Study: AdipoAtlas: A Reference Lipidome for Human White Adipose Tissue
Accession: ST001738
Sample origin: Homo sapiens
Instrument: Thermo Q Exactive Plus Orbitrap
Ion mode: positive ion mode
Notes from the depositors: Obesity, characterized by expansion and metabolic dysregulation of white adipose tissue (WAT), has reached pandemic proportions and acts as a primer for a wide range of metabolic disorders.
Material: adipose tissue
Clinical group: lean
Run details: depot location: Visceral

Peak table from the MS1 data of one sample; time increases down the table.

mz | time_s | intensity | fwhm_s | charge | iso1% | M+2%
100.076 | 3 | 1.8e6 | 3 | - | - | -
208.043 | 3 | 1.2e6 | 3 | - | - | -
214.095 | 3 | 8.3e5 | 9 | - | - | -
217.089 | 6 | 6.9e5 | 4 | - | - | -
119.086 | 7 | 1.6e6 | 7 | - | - | -
126.023 | 7 | 1.3e6 | 7 | - | - | -
101.097 | 7 | 1.9e6 | 4 | - | - | -
100.076 | 7 | 1.8e6 | 5 | - | - | -
113.060 | 7 | 8.1e5 | 4 | - | - | -
115.076 | 8 | 6.1e5 | 4 | - | - | -
170.027 | 11 | 1.4e6 | 3 | - | - | -
100.076 | 12 | 1.8e6 | 8 | - | - | -
109.029 | 13 | 1.9e6 | 11 | 1 | 8 | -
101.097 | 13 | 1.7e6 | 7 | 1 | 9 | -
119.086 | 13 | 1.6e6 | 2 | - | - | -
208.043 | 13 | 1.4e6 | 6 | 1 | 13 | -
121.065 | 13 | 1.1e6 | 4 | 1 | 10 | -
113.024 | 13 | 7.3e5 | 8 | - | - | -
123.044 | 13 | 5.9e5 | 8 | 1 | 9 | -
115.076 | 13 | 5.9e5 | 6 | - | - | -
297.082 | 13 | 4.2e6 | 16 | 1 | 8 | 12
225.060 | 13 | 3.7e6 | 10 | - | - | -
170.027 | 13 | 1.7e6 | 4 | 1 | 9 | -
298.082 | 13 | 8.5e5 | 11 | 1 | 9 | 12
371.101 | 13 | 6.1e5 | 5 | 1 | 20 | 18
119.086 | 15 | 1.4e6 | 3 | - | - | -
149.023 | 17 | 8.0e5 | 3 | - | - | -
114.979 | 17 | 6.3e5 | 2 | - | - | -
113.060 | 17 | 5.9e5 | 4 | - | - | -
214.070 | 17 | 9.1e5 | 15 | - | - | -
208.043 | 20 | 7.8e5 | 3 | - | - | -
159.031 | 20 | 5.9e5 | 3 | - | - | -
225.043 | 22 | 2.7e6 | 7 | - | - | -
119.086 | 22 | 1.6e6 | 2 | - | - | -
109.029 | 22 | 1.6e6 | 3 | - | - | -
170.027 | 22 | 1.5e6 | 9 | 1 | 8 | -
101.097 | 22 | 1.5e6 | 8 | - | - | -
208.043 | 22 | 1.1e6 | 2 | - | - | -
121.065 | 26 | 6.3e5 | 4 | - | - | -
141.000 | 27 | 5.6e6 | 8 | - | - | -
